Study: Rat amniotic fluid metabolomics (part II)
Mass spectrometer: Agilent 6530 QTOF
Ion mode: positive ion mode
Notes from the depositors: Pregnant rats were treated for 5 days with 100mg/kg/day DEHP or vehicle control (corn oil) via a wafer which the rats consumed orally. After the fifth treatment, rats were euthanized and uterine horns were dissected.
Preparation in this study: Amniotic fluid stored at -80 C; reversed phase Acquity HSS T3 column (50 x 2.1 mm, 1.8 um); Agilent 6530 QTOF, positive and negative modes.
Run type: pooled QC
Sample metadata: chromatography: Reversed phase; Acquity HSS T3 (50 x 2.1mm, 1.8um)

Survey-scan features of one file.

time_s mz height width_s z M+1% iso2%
1578 174.970 1.2e4 28 - - -
1578 84.953 1.2e5 28 - - -
1581 920.004 4.4e4 27 1 62 -
1581 413.397 2.0e4 6 2 49 -
1581 787.887 1.9e4 7 1 53 15
1584 735.769 1.3e4 17 - - -
1586 893.978 1.2e4 28 1 64 -
1588 426.411 3.5e4 4 1 17 -
1588 814.917 2.0e4 6 - - -
1589 835.904 5.1e4 3 1 52 16
1590 920.742 1.5e4 6 1 39 -
1591 143.959 6.0e4 135 - - -
1593 703.566 5.8e4 10 1 47 12
1594 617.513 4.9e4 6 1 42 10
1597 184.986 5.6e4 135 - - -
1598 823.680 1.4e4 25 - - -
1599 140.995 2.0e4 135 - - -
1600 736.577 1.3e4 26 - - -
1600 186.982 2.3e4 135 - - -
1601 168.983 3.7e4 135 - - -
1602 735.577 2.4e4 27 - - -
1604 99.970 2.2e4 135 - - -
1611 643.528 2.2e4 7 1 46 14
1613 712.574 1.1e5 40 - - -
1613 667.528 2.5e4 7 1 45 14
1614 713.576 2.8e4 38 - - -
1615 711.571 2.1e5 39 - - -
1617 369.352 3.1e4 24 1 30 7
1621 687.570 1.2e5 21 1 48 12
1623 911.732 2.0e4 35 1 62 22
1633 174.957 1.2e4 135 - - -
1647 875.711 1.7e4 92 - - -
1651 670.611 2.0e4 7 1 52 15
1660 369.352 2.5e4 16 1 30 -
1660 687.571 2.7e5 22 1 49 12
1664 710.646 1.4e4 20 - - -
1666 815.701 2.3e4 11 1 55 17
1667 427.327 1.4e4 12 2 60 -
1692 895.738 6.3e4 46 1 62 21
1701 167.013 2.3e4 135 - - -
1714 84.960 1.3e5 135 - - -
1719 825.695 1.7e4 28 - - -
1725 877.725 1.7e4 83 1 54 -
1728 825.919 1.7e4 25 - - -
1754 672.798 3.0e4 9 1 50 -
